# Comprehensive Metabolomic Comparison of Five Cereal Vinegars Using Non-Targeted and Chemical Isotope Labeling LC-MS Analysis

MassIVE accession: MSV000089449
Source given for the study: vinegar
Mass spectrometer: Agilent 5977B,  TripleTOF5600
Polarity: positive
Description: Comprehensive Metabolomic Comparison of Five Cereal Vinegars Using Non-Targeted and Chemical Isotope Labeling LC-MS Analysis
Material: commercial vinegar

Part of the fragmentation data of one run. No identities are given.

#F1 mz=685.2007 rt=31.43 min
685.200:100 430.106:17 430.086:34 429.097:8 355.081:13 342.011:9 341.008:40 324.976:11 281.043:7 267.006:9 221.088:12 208.034:12 207.034:7 147.064:13 74.050:4 73.045:9

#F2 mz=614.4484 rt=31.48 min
614.454:13 597.444:22 597.411:3 359.065:22 358.076:14 357.063:12 356.079:12 281.048:2 270.993:8 268.994:8 227.200:100

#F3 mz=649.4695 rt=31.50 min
649.476:90 632.431:100 305.252:27 147.101:64 121.060:6 73.068:4

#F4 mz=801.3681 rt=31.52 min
801.371:49 792.860:22 689.309:37 603.269:23 517.227:44 517.200:25 363.149:18 345.164:22 345.146:23 327.143:23 327.131:23 277.138:23 259.112:20 241.116:19 241.103:42 173.077:25 155.070:100 69.035:36

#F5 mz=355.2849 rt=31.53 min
267.003:100 266.990:15 266.977:18 265.054:29 258.866:29 254.872:72 250.965:91 242.120:17 241.089:45 229.035:22 200.855:10 168.868:7 167.090:5 165.068:35 91.057:17 84.963:7 73.049:35 67.055:12

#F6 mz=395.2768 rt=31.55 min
395.274:100 261.055:13 227.202:9 102.130:4

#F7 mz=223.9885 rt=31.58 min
210.008:21 208.025:100 207.028:24 191.997:68 191.000:34 190.022:6 164.984:3 137.964:22 133.016:2 85.943:4 76.028:2 73.050:11

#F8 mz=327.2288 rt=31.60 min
327.229:19 251.050:27 233.046:11 229.093:9 228.100:25 227.088:6 215.020:21 212.856:8 184.861:19 174.982:15 168.061:10 166.070:7 153.069:18 152.061:46 151.053:21 98.984:100 80.973:32 77.040:27

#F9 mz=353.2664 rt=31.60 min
283.172:100

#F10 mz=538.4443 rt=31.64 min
538.438:100 505.136:9 505.083:7 491.446:8 491.426:16 417.021:16 377.348:7 377.331:16 351.324:15 341.015:7 328.958:9 321.276:9 283.051:34 283.031:7 282.053:29 281.054:56 265.010:8 147.063:9

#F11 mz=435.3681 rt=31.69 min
251.195:100 206.146:18 206.132:11 191.119:45 87.079:22 73.070:7

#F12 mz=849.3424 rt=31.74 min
539.200:38 281.098:100

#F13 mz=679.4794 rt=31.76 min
679.485:100 662.494:11 662.466:9 662.447:31 536.317:3 335.274:1 335.258:6 292.252:8 291.229:4 221.140:7 209.117:1 133.088:7 89.062:6 85.106:2 71.085:2

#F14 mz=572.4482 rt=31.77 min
572.454:100 283.263:56 215.141:3 215.125:11 215.112:11

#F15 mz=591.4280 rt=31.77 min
591.423:100 574.433:10 574.399:58 448.285:5 292.242:17 292.228:6 291.237:8 248.214:12 211.125:2 178.118:4 177.112:6 165.098:7 147.083:6 134.089:7 133.084:12 89.061:5 85.103:4 71.089:5

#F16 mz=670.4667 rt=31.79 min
670.475:100 536.394:36 536.362:5 432.082:9 430.093:5 397.319:2 341.015:4 256.266:20 119.082:6

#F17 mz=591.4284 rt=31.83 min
574.415:100 574.392:76 574.375:35 336.260:45 292.227:25 291.233:42 248.192:8 133.085:6 71.085:58

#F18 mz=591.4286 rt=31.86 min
591.436:100 574.445:19 574.397:57 448.288:4 448.265:16 447.243:4 292.225:14 291.238:7 291.217:9 248.208:6 247.207:15 221.143:6 177.113:3 175.093:5 165.098:5 89.063:3

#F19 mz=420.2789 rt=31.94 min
420.285:100 149.026:38 71.084:6

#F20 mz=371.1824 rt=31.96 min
355.069:45 285.016:6 281.051:22 268.982:5 266.998:100 265.017:9 250.967:52 248.987:19 222.935:9 207.034:5 190.999:4 178.966:6 147.063:4 133.013:4 129.054:10 111.045:5 101.061:5 73.049:34

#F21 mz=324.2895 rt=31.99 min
324.288:7 307.260:7 279.095:100 201.045:55 173.050:8 163.154:3 161.131:3 149.024:62 121.030:5 101.061:4 96.081:4 93.071:5 81.073:12 79.053:3 71.087:3 67.058:3 62.062:24 57.071:8

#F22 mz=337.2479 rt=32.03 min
157.016:30 139.889:21 113.000:100 95.051:6 83.057:16 82.995:33 82.987:16 81.073:16 80.950:5 71.089:10 64.980:57

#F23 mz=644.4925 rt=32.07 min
644.485:100 627.463:1 459.277:73 415.245:9 265.151:2 221.140:5 177.113:7 133.087:11 89.059:9

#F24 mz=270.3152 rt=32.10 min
270.316:100 252.105:3 191.018:2 182.988:4 160.988:1 152.989:2 137.062:2 134.096:5 133.087:1 127.072:2 120.075:1 85.102:7 84.963:2 71.088:7 57.073:21 56.967:1 55.059:2 55.023:1

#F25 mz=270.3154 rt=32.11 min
79.054:20 71.087:43 57.079:18 57.073:100

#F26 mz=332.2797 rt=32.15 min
287.233:7 240.266:100 91.054:23

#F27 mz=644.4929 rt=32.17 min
644.484:100 627.469:1 627.449:3 459.280:60 415.264:1 415.245:4 371.244:1 265.170:1 177.113:6 133.085:13 115.057:2 89.060:7 87.044:1

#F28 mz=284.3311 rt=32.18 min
284.334:100 215.889:3 202.855:20 202.846:10 184.884:13 173.864:6 149.061:42 142.959:11 141.056:8 98.969:9 77.048:6 77.040:12 74.935:28 73.031:20 70.068:4 67.060:4 57.075:9 55.059:12

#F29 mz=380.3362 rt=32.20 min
195.123:100 133.081:60 102.124:13 89.066:12 89.059:40 59.051:5

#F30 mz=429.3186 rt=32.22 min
371.165:24 341.018:23 338.339:100 321.326:45 83.084:17

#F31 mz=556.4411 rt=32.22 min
556.436:81 539.425:14 539.396:2 371.229:100 327.201:6 283.176:4 221.134:2 177.114:12 133.086:22 89.059:19

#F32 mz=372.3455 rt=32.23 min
356.068:52 355.123:4 327.072:5 311.292:16 282.048:22 271.949:4 267.998:100 266.995:34 266.032:6 251.969:37 250.967:17 249.989:16 178.963:5 147.070:7 129.058:5 88.076:9 74.050:8 73.048:27

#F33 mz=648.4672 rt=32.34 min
631.437:100 631.396:50 309.198:26 305.243:78 261.225:96 211.129:14 177.111:50 147.079:12 133.086:14 121.067:5 89.059:28

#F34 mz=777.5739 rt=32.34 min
777.564:100 133.101:3

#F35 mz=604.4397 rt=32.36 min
604.434:100 587.425:28 587.407:31 587.391:4 447.242:7 305.241:21

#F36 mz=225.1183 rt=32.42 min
209.034:88 209.022:38 192.999:100 191.018:8 178.981:7 166.982:69 166.062:10 133.016:4 119.998:4 77.043:10 75.028:6 57.073:17

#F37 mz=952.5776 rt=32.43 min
952.576:100 935.556:16 935.528:5 935.476:5 433.255:3 329.200:2 329.189:9 251.147:2

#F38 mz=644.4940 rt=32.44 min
644.500:100 627.504:5 627.469:34 583.452:2 521.402:5 459.275:3 459.261:2 265.162:3 257.246:6 221.150:2 213.222:1 177.108:3 169.197:2 133.086:7 89.061:7 85.101:2 71.088:1 57.074:3

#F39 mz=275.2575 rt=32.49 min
257.269:100 202.054:44 57.075:12 57.070:6

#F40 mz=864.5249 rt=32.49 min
847.514:86 847.496:22 743.459:30 477.294:49 269.151:12 251.141:100 225.126:45 221.139:44 177.107:30 133.088:34 105.073:30

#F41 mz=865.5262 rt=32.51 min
865.528:100 848.511:44 780.561:5 744.455:23 744.398:9 252.155:11 105.068:11

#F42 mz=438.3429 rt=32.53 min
421.312:29 239.146:100

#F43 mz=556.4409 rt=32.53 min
556.435:100 539.428:48 539.410:63 495.374:7 371.230:35 309.187:5 301.276:12 301.265:3 283.264:5 257.250:8 221.134:9 213.217:9 177.109:18 133.087:23 89.060:19 85.106:4 71.088:7 57.073:7

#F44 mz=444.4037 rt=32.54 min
444.401:25 385.146:5 227.199:100 199.180:7 199.164:21 175.011:22 171.133:10

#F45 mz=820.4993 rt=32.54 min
820.504:100 803.489:29 803.457:3 803.429:13 699.394:23 595.353:25 329.196:19 133.085:11 121.060:5 105.067:9 89.065:11

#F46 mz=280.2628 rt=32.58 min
263.233:5 245.219:1 202.047:12 201.045:14 173.047:4 153.071:3 150.027:84 149.022:100 122.031:8 121.028:11 111.083:1 109.099:3 94.038:4 81.070:3 79.056:3 66.044:4 65.042:7 57.075:4

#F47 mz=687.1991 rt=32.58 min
432.088:70 355.073:95 342.020:62 283.049:28 282.064:84 223.090:75 223.060:100

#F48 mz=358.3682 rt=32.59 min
358.370:100 341.093:43 340.376:4 340.358:27 340.334:4 228.096:3 165.062:16 152.068:16

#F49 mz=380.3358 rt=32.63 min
363.316:100 279.093:5 195.126:44 133.094:7 133.085:8 102.130:30 89.062:50 68.999:2 57.073:13

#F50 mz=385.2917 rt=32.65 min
385.289:100 339.326:2 324.340:9 59.050:2 55.056:2

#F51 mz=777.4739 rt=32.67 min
760.499:20 760.476:60 760.444:40 760.433:100 656.370:93 330.181:26 105.073:7

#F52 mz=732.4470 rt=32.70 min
732.443:100 715.552:4 715.456:4 715.403:19 611.349:36 611.321:9 507.309:13 507.290:38 403.229:6 373.217:5 329.196:6 329.180:5 269.156:10 251.150:5 177.114:5 165.095:5 133.084:7 105.069:8

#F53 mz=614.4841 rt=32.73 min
614.487:100 359.069:25 358.053:20 357.067:25 355.063:20 282.050:13 223.084:4 149.072:7 133.090:22 89.062:13

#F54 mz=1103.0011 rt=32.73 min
1102.994:100 843.365:12 535.245:7 517.239:5 499.236:2 431.196:10 414.184:6 345.160:6 327.146:18 242.114:8 241.108:16 173.083:11 155.072:14 69.031:3

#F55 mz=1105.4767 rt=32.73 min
1105.474:100 1074.437:9 884.372:10 345.163:6 327.143:6 241.111:5 156.060:2 155.071:11 69.039:7

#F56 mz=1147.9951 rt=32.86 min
1147.992:100 1073.421:16 643.267:8 281.099:12 259.119:3 155.075:6

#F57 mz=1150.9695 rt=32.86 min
1150.968:100 969.911:2 281.096:3

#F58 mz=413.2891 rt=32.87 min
413.295:47 413.287:14 367.208:9 301.137:8 293.169:100 211.217:13 129.047:5

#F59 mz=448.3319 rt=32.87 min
413.304:100 413.283:68 285.246:78 259.157:19 203.087:43 150.032:15 149.028:29 133.083:7 129.009:27 89.064:6 89.056:17 55.057:4

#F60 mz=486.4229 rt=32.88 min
441.207:41 426.387:100 339.290:71 147.078:12 119.083:74 109.099:51 107.083:10 81.068:26 79.055:9 72.079:33

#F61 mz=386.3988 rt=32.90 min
341.088:100 340.346:26 325.327:39 229.045:42 152.063:17 88.076:7

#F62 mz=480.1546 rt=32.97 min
355.068:18 281.053:90 281.039:37 266.986:16 265.002:5 223.070:19 223.063:57 207.033:100 73.047:8

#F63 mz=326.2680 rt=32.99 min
195.114:43 119.085:100 67.059:13 55.058:11

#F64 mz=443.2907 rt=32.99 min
398.229:55 385.168:8 323.221:20 296.142:5 296.121:19 244.931:6 240.107:11 233.125:3 149.024:100 138.094:2

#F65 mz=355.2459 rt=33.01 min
355.243:100 309.246:12 267.005:32 254.869:11 250.966:27 243.046:5 229.041:10 222.942:8 200.858:10 184.866:7 168.866:9 166.078:27 165.070:13 152.050:6 91.054:10 73.049:17 65.042:4 51.945:4

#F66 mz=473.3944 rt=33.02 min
336.338:22 336.321:11 178.910:100 121.102:10

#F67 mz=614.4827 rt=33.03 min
614.478:91 597.469:4 597.445:2 415.254:100 403.970:1 371.217:3 359.075:2 359.053:3 327.207:6 327.190:1 281.054:2 265.170:2 221.142:3 221.123:1 177.109:13 175.090:1 133.087:21 89.062:18

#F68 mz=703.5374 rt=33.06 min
703.537:100 504.326:10 504.303:23 504.274:1 503.307:19 503.277:1 425.231:2 425.211:1 177.120:3 177.104:3 133.084:4 132.076:1 89.062:4

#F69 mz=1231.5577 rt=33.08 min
1223.575:68 603.271:24 603.255:36 585.267:35 517.230:33 499.217:32 345.141:9 327.149:59 259.119:39 241.110:100 173.074:25 155.074:21 155.066:95 69.037:12

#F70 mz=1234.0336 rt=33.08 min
1234.044:100 1141.455:24 757.344:5 711.295:2 585.243:7 345.142:3 241.100:9 155.068:14 69.034:3

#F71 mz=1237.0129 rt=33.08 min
1237.006:100 1055.888:2 754.773:4 539.210:1 453.156:3 367.126:1 195.059:1

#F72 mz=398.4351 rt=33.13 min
398.439:100 252.065:8 240.105:4 240.071:2 149.021:13 102.125:2

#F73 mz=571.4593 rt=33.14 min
571.461:96 372.239:72 372.217:100 371.227:67 328.210:31 328.191:42 177.110:77 134.093:20 133.082:66 90.061:33 89.063:5

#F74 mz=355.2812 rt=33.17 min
355.281:100 266.994:32 250.983:9 250.960:37 201.855:8 200.849:5 182.069:5 166.079:2 166.067:2 165.069:9 152.065:23 91.050:5 80.949:3 73.047:7
